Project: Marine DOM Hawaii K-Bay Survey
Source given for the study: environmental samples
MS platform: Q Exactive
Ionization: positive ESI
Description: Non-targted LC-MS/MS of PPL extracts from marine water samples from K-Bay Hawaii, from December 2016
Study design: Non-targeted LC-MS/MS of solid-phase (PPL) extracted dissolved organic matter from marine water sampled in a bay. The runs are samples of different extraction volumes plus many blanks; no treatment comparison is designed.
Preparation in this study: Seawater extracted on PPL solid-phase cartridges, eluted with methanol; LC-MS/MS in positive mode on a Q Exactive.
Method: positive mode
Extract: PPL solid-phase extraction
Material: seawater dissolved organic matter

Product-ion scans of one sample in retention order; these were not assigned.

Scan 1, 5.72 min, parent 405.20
93.070:712 107.086:634 157.102:671 216.174:980 341.175:653 343.153:674 369.172:641 387.142:657 387.185:979 388.181:999

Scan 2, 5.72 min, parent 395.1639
297.148:508 315.159:722 331.154:558 333.169:570 343.154:489 359.148:452 361.165:999 377.156:599 379.178:781 395.162:837

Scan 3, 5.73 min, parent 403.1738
81.070:91 93.070:122 95.086:90 107.086:100 109.065:107 119.086:98 351.143:102 363.141:101 385.164:194 403.173:999

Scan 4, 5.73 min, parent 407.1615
157.101:192 297.148:210 315.159:218 327.159:270 345.170:251 373.168:208 389.156:307 390.228:221 391.176:194 407.166:999

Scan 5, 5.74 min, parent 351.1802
209.079:111 287.127:115 289.143:127 315.159:133 317.138:157 333.137:124 333.167:140 334.168:119 335.148:225 351.178:999

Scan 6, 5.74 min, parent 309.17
189.128:155 217.123:157 229.122:152 245.117:148 263.128:169 275.127:144 291.122:194 291.159:226 293.137:216 309.167:999

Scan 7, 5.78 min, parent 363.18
109.065:136 299.127:130 299.164:214 301.143:123 327.160:153 345.133:142 345.170:282 346.170:171 347.149:143 363.179:999

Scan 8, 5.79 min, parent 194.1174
107.049:50 107.086:39 121.101:39 135.044:589 135.080:34 135.117:44 136.048:64 149.096:64 177.091:32 194.118:999

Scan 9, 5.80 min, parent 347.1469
229.123:554 243.137:522 257.153:614 285.148:976 303.159:854 313.143:622 315.158:522 331.154:999 332.153:641 333.133:543

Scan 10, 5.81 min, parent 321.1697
107.085:174 145.101:158 157.102:149 243.138:156 257.153:223 275.164:233 285.148:209 303.159:390 304.158:212 321.168:999

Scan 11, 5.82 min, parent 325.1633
107.086:93 217.121:102 245.154:107 261.149:98 263.127:99 291.123:148 307.154:108 309.133:148 309.169:105 325.163:999

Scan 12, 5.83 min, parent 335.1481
119.086:148 243.138:163 271.133:192 289.143:212 317.138:285 317.175:189 318.143:143 318.169:166 319.154:151 335.147:999

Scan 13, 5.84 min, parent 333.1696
105.070:152 107.086:130 157.101:135 159.117:134 269.154:213 287.164:192 288.162:134 315.159:277 316.158:130 333.168:999

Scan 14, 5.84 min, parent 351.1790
243.139:278 271.133:285 287.164:345 289.143:326 315.159:300 317.138:347 333.131:293 334.169:276 335.149:451 351.180:999

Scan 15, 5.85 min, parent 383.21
257.153:79 285.149:116 303.159:156 321.170:135 331.154:143 349.128:122 349.166:181 367.135:84 367.178:95 383.205:999

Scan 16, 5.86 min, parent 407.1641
145.101:229 297.148:214 327.159:212 343.153:273 345.170:227 373.166:310 389.155:353 390.228:479 391.179:225 407.167:999

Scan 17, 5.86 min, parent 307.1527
107.085:160 133.101:138 145.101:148 157.101:138 187.112:152 243.138:175 261.148:198 289.143:273 290.140:162 307.152:999

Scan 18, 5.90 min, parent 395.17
297.148:474 313.144:473 315.159:847 333.169:627 343.154:593 359.149:549 361.127:563 361.165:999 377.157:678 379.176:892

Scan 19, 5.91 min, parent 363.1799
119.085:110 171.117:109 257.154:113 299.163:177 327.159:125 345.132:119 345.169:289 346.168:151 347.149:180 363.179:999

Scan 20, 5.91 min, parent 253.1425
93.070:175 97.065:246 151.075:170 189.128:260 193.122:271 207.138:777 217.123:518 235.133:999 236.135:199 253.142:933

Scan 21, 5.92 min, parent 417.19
89.060:312 95.086:185 105.070:174 109.065:192 119.085:215 133.086:190 133.101:173 159.117:178 399.180:180 417.195:999

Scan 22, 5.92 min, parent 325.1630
109.065:380 159.117:399 245.117:399 261.148:421 263.127:470 291.122:646 291.158:397 307.154:446 309.133:701 325.161:999

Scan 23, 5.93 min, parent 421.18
109.065:220 311.164:233 339.159:207 341.175:268 357.170:258 359.148:208 387.186:266 403.171:268 405.146:264 421.182:999

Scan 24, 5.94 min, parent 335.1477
119.085:161 171.116:145 243.138:153 271.132:211 289.143:174 299.164:149 317.138:258 317.174:161 318.172:168 335.147:999

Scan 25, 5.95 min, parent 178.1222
91.054:135 105.070:28 119.049:426 119.085:27 120.052:52 133.101:35 137.096:15 151.112:13 161.096:19 178.123:999

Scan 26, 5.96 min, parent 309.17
97.065:791 101.060:307 119.085:216 159.117:216 217.123:249 291.122:244 291.159:261 292.157:240 293.138:287 309.167:999

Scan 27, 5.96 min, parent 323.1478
135.080:261 217.122:252 231.138:263 259.133:330 287.127:281 287.163:286 305.138:436 305.174:282 307.154:309 323.147:999

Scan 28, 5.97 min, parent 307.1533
133.101:147 145.101:145 159.117:144 173.132:152 201.127:151 243.137:200 261.148:209 289.143:232 290.141:141 307.152:999

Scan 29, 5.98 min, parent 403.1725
95.049:109 95.086:86 109.065:87 188.128:99 203.106:87 357.170:90 363.180:96 385.163:106 386.160:86 403.173:999

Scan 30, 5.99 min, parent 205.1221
119.086:25 131.086:21 145.101:43 147.081:27 159.081:18 159.117:92 163.111:40 177.127:33 187.111:109 205.122:999

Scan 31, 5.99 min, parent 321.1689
145.101:135 157.101:145 171.117:132 175.112:131 201.127:130 275.164:128 285.149:152 303.158:307 304.156:141 321.168:999

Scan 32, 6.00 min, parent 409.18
157.101:478 329.138:613 329.174:520 345.170:524 357.172:553 375.141:883 375.184:571 391.174:500 393.150:755 409.179:999

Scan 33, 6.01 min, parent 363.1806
157.101:139 243.138:123 299.164:170 301.143:134 317.175:138 327.159:168 345.132:117 345.170:301 346.170:159 363.179:999

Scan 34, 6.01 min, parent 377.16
269.154:117 313.143:199 313.180:122 315.160:177 331.155:141 343.153:133 359.148:239 359.187:129 361.165:280 377.157:999

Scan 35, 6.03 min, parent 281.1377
107.086:338 119.086:326 133.101:328 203.107:328 208.131:342 217.123:404 235.132:505 264.159:365 265.142:416 281.137:999

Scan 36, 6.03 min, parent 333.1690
107.086:158 133.101:166 157.101:163 171.117:131 269.153:178 287.164:187 293.136:135 315.159:334 316.156:173 333.168:999

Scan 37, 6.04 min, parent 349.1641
119.086:169 243.138:175 257.153:167 285.149:247 303.159:214 313.143:199 331.154:408 331.190:163 333.170:178 349.163:999

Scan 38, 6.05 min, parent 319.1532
109.065:110 119.086:115 157.100:149 171.117:142 227.143:110 255.138:153 273.149:177 301.142:233 302.176:133 319.153:999

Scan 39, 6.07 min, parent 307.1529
119.086:119 145.101:124 159.117:131 240.195:165 243.138:161 261.148:123 271.169:120 289.143:173 290.141:122 307.152:999

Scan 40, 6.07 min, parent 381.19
255.137:345 273.148:354 301.142:670 319.154:645 329.174:387 345.169:354 347.148:999 363.181:359 365.159:824 381.188:958

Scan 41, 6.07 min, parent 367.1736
243.138:512 287.163:741 303.158:582 315.159:590 333.133:566 333.169:999 349.164:558 351.144:652 351.179:588 367.172:847

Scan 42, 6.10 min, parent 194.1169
93.070:35 107.049:46 107.085:44 135.044:578 135.080:32 135.117:38 136.047:62 149.096:35 177.127:35 194.117:999

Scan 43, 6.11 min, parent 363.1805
81.070:119 119.085:131 203.126:125 299.164:195 301.143:119 317.175:129 327.158:189 345.170:268 347.149:218 363.178:999

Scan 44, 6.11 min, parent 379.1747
269.153:223 297.148:261 299.163:237 315.159:390 317.175:237 345.169:365 361.164:392 363.140:229 363.182:336 379.172:999

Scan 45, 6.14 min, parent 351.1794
159.117:200 271.134:225 273.148:200 287.164:221 315.158:256 317.138:241 317.174:200 333.170:361 335.149:519 351.178:999

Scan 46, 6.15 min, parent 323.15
145.101:260 173.132:254 217.122:338 259.132:360 261.149:257 289.144:250 305.137:404 305.173:377 307.153:264 323.147:999

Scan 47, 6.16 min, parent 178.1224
91.054:134 94.065:37 105.070:20 119.049:407 119.086:25 120.052:46 133.101:37 137.096:11 161.096:20 178.123:999

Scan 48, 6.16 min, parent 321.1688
119.086:131 159.117:132 171.117:125 187.112:133 257.154:179 275.164:139 285.149:145 303.159:288 304.157:144 321.168:999

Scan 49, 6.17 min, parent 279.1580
133.101:233 145.101:232 149.023:251 173.132:274 215.143:208 219.138:209 233.153:205 261.112:206 261.147:253 279.157:999

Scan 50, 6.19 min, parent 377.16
83.049:206 109.065:202 129.055:349 167.143:291 171.117:203 239.165:230 343.151:204 359.146:270 361.165:303 377.156:999

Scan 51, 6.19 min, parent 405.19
119.086:146 145.101:145 159.117:132 216.175:217 343.154:125 369.170:186 387.141:146 387.182:164 388.180:149 405.190:999

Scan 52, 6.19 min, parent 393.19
97.065:187 165.089:224 265.141:197 313.142:294 331.154:310 359.148:359 375.182:236 376.180:199 377.158:435 393.189:999

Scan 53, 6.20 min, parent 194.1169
93.070:28 107.049:51 107.086:36 121.101:34 135.044:533 135.117:49 136.047:57 149.096:30 177.127:27 194.117:999

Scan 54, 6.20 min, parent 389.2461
105.070:14 107.085:15 109.101:16 119.085:20 147.080:16 197.132:14 349.163:17 371.186:18 372.183:14 389.250:999

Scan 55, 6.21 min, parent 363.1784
81.070:138 171.117:170 257.153:133 281.154:119 299.163:192 317.138:130 327.159:177 345.170:280 347.149:145 363.179:999

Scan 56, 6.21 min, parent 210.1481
81.070:136 107.085:161 109.065:143 147.117:192 150.091:272 168.077:125 192.138:777 193.122:264 193.141:137 210.149:999

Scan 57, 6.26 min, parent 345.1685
95.086:85 109.065:99 109.101:101 119.086:89 133.101:103 251.163:121 299.164:93 327.158:164 328.155:95 345.168:999

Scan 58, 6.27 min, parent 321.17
109.101:147 121.101:140 145.101:145 229.122:146 243.138:149 257.153:271 275.164:153 303.158:335 304.157:180 321.168:999

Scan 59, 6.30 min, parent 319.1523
107.086:137 121.101:115 135.080:125 171.117:141 227.143:119 255.137:126 273.148:160 301.144:140 301.180:129 319.153:999

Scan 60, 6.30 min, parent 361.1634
109.065:70 171.117:81 255.137:69 269.154:89 297.147:101 297.184:73 315.159:94 343.154:180 343.191:73 361.163:999

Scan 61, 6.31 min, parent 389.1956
93.070:160 95.049:144 107.086:135 119.086:159 121.101:181 133.101:159 325.179:137 371.186:195 372.184:172 389.195:999

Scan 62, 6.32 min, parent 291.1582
93.070:208 145.101:244 157.101:216 159.117:251 185.132:240 227.143:263 231.138:264 245.153:337 273.148:392 291.157:999

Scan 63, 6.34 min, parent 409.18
329.137:847 329.174:970 347.148:900 347.183:707 357.171:688 373.165:680 375.181:846 391.175:688 393.145:803 409.174:999

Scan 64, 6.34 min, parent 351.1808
171.117:254 271.134:256 287.164:313 289.143:325 315.158:254 317.138:352 317.174:279 333.169:379 335.148:462 351.179:999

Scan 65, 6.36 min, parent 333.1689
119.086:126 157.101:116 171.117:111 269.153:151 287.165:175 288.162:120 297.148:101 315.158:209 316.159:142 333.168:999

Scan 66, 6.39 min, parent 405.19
95.049:102 107.086:108 171.117:103 267.137:104 341.176:122 369.170:131 387.142:119 387.181:176 388.179:166 405.189:999

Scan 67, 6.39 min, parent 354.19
109.065:307 121.101:298 231.139:381 245.153:404 273.148:516 291.159:603 301.143:448 319.153:999 319.191:414 337.164:835

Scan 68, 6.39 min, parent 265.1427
87.044:999 133.101:203 159.117:268 173.133:172 187.112:168 201.127:265 205.122:264 219.138:347 247.132:396 265.140:776

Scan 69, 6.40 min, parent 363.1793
81.070:130 271.170:132 299.163:245 317.175:160 327.158:166 329.137:133 345.170:352 346.171:150 347.149:206 363.178:999

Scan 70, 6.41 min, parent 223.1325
93.070:678 107.086:438 121.065:383 159.117:418 163.111:472 165.055:633 165.091:394 177.127:511 205.122:999 223.133:979

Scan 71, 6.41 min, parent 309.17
119.085:278 145.101:303 159.117:276 217.122:248 245.154:276 247.133:246 263.164:239 291.159:386 293.138:289 309.168:999

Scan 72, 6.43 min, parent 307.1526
119.086:177 133.101:171 151.075:149 159.117:148 243.138:233 261.148:194 289.143:289 289.179:176 290.176:155 307.152:999

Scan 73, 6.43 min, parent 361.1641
107.085:88 119.086:100 145.101:96 269.153:132 297.148:160 315.159:135 343.153:205 344.153:86 344.189:106 361.163:999

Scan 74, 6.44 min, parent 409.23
107.086:708 119.086:654 329.175:900 345.171:602 347.186:938 357.171:652 375.139:999 375.182:943 393.148:838 393.194:617

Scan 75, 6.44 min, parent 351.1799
243.138:267 271.168:327 287.163:374 289.143:342 315.158:346 317.138:291 333.169:376 334.167:270 335.148:510 351.178:999

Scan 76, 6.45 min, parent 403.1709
81.070:117 99.044:113 131.086:103 157.101:116 171.117:109 339.196:113 385.162:129 385.203:150 386.193:172 403.173:999

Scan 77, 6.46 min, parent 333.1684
107.085:141 121.101:116 157.101:120 213.127:108 227.143:143 269.153:152 287.164:185 297.148:147 315.158:275 333.168:999

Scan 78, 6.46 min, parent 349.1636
107.085:162 145.101:162 243.139:170 285.148:276 287.163:154 303.159:155 331.154:218 331.190:177 333.169:184 349.162:999

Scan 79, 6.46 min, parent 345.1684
95.086:70 105.070:72 107.086:77 109.065:106 119.086:79 281.152:75 299.164:102 327.158:147 328.157:91 345.168:999

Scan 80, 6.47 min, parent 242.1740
95.086:360 107.085:327 119.085:274 121.101:379 161.133:999 167.107:422 179.143:630 189.127:360 207.138:365 242.174:297

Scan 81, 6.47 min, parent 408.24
93.070:458 107.086:503 131.086:477 145.101:519 185.133:522 299.164:560 327.160:839 345.170:791 373.164:952 391.173:999

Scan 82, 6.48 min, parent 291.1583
93.070:190 95.086:193 157.101:246 171.117:210 185.132:224 227.143:219 231.137:188 245.153:256 273.148:330 291.157:999

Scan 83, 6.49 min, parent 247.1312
124.087:999 125.091:84 148.086:45 159.117:42 187.111:48 201.127:39 229.085:48 229.122:40 230.118:36 247.130:381

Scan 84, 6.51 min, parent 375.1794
95.085:108 119.086:87 133.102:106 159.116:109 241.122:98 311.164:130 329.175:116 335.146:102 357.168:128 375.178:999

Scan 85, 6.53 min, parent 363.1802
107.085:131 286.180:204 299.164:206 301.143:134 317.175:178 345.169:226 346.164:150 346.206:224 347.148:188 363.179:999

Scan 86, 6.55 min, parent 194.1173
93.070:28 107.049:40 107.086:32 121.101:24 135.044:567 135.117:52 136.047:63 149.096:24 177.127:26 194.117:999

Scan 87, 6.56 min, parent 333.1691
107.086:184 109.101:182 145.101:169 159.117:150 269.153:205 271.190:146 287.164:215 315.158:315 316.158:181 333.168:999

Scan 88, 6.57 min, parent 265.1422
87.044:999 107.086:181 126.022:213 133.101:172 159.117:216 191.070:210 205.123:204 219.138:264 247.132:345 265.141:622

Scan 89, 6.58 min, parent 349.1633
157.101:195 257.153:213 285.148:319 287.164:196 313.143:233 331.154:426 331.191:210 332.189:195 333.170:205 349.162:999

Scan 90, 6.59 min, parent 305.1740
95.086:250 145.101:338 159.117:252 171.117:245 173.132:314 241.159:243 269.153:265 287.164:518 288.163:252 305.173:999

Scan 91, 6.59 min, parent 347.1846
93.070:120 107.086:135 119.086:136 157.102:124 283.168:195 301.143:132 329.137:132 329.175:270 330.174:118 347.184:999

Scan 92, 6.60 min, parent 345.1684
107.086:70 119.086:72 121.101:70 230.139:68 251.164:77 299.163:84 305.136:74 327.158:93 328.157:65 345.168:999

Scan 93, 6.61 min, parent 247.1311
124.087:880 125.091:74 131.085:31 145.101:28 159.117:33 187.112:29 201.127:34 229.086:28 229.123:31 247.130:999

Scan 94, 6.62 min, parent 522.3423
93.070:66 110.096:780 111.100:61 430.332:47 448.342:101 486.323:125 487.327:59 504.332:433 505.336:219 522.343:999

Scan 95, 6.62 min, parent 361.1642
171.117:83 269.154:92 297.148:78 299.163:83 315.158:109 321.169:104 325.144:104 343.154:181 344.187:101 361.163:999

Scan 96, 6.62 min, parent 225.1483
107.085:42 121.101:999 122.105:107 149.096:77 161.133:124 162.008:84 179.143:84 207.138:325 208.142:56 225.149:178

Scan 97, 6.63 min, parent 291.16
95.086:166 105.070:165 133.101:193 145.101:246 159.117:190 227.144:184 245.154:238 273.148:309 273.185:181 291.158:999

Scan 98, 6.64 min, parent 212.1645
81.070:430 83.086:408 93.070:430 107.086:291 111.081:203 121.101:229 149.133:832 166.159:782 167.143:227 212.164:999

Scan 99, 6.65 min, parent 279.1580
119.085:184 133.101:172 145.101:173 173.133:184 175.112:187 215.143:172 233.154:202 243.138:208 261.148:327 279.157:999

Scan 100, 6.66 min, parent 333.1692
119.086:157 145.101:130 157.101:147 171.117:130 241.159:142 269.153:137 287.165:176 315.158:316 316.158:124 333.168:999

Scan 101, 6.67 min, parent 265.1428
87.044:650 93.070:280 119.086:220 159.117:208 191.070:344 205.122:303 219.138:309 229.123:216 247.133:470 265.142:999

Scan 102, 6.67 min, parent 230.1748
81.070:64 83.086:93 93.070:69 149.133:223 166.159:263 167.143:91 184.169:70 194.154:53 212.164:999 213.168:191

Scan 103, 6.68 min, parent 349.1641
95.086:192 171.117:189 257.152:216 285.148:269 303.158:244 313.143:167 331.153:362 331.190:209 333.170:168 349.163:999

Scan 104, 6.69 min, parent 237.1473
107.085:126 119.085:126 133.101:131 145.101:115 159.117:266 177.127:137 181.086:130 191.143:135 219.138:259 237.148:999

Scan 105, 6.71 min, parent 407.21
93.070:277 95.085:236 107.085:297 109.065:242 327.159:352 345.170:329 371.186:235 373.165:300 391.176:317 407.206:999

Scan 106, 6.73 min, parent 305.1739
79.054:310 97.065:241 105.070:192 119.086:218 159.117:204 171.117:233 185.133:200 259.169:203 287.164:368 305.173:999

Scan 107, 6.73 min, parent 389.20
105.070:98 133.101:109 159.117:117 217.062:103 325.180:104 326.179:106 343.191:153 371.186:135 372.184:114 389.194:999

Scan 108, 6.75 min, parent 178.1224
91.054:150 93.070:17 105.070:16 119.049:482 119.086:13 120.053:43 128.951:12 133.101:34 161.096:15 178.123:999

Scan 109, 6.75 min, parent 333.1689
93.070:124 107.085:131 119.085:139 157.101:162 213.128:120 269.154:228 287.163:198 315.158:313 316.159:137 333.168:999

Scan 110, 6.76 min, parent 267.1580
95.086:133 119.086:138 121.101:176 133.101:169 189.127:154 203.144:175 231.138:157 249.148:415 251.128:143 267.157:999

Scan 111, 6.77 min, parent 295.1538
93.070:241 107.086:307 109.065:360 121.101:353 168.951:222 231.138:440 259.133:257 277.143:332 279.159:238 295.151:999

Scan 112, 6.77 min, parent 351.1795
159.117:393 271.169:356 287.164:423 289.179:395 307.190:388 315.159:399 317.138:414 317.175:351 335.148:514 351.178:999

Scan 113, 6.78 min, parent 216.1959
81.070:312 83.086:539 93.070:202 95.085:280 97.101:364 107.086:383 121.101:296 163.148:999 181.159:483 198.185:290

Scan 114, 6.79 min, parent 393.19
107.085:753 269.154:748 311.163:902 313.179:953 329.174:864 331.152:772 331.190:757 359.148:998 375.180:999 377.158:769

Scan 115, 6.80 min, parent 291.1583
107.086:178 145.101:315 157.101:196 159.117:151 171.117:172 245.153:236 273.148:263 273.184:200 274.183:150 291.157:999

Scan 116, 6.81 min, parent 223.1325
93.070:960 107.085:659 121.065:660 121.101:569 165.055:999 165.091:601 176.980:590 177.127:616 205.123:698 223.133:934

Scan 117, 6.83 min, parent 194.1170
93.070:30 107.049:40 107.086:29 121.101:48 135.044:541 135.117:38 136.047:65 137.096:56 177.127:33 194.117:999

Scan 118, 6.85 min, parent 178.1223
88.022:13 91.054:145 105.070:13 119.049:486 119.085:17 120.052:57 133.101:30 137.096:12 161.096:18 178.123:999
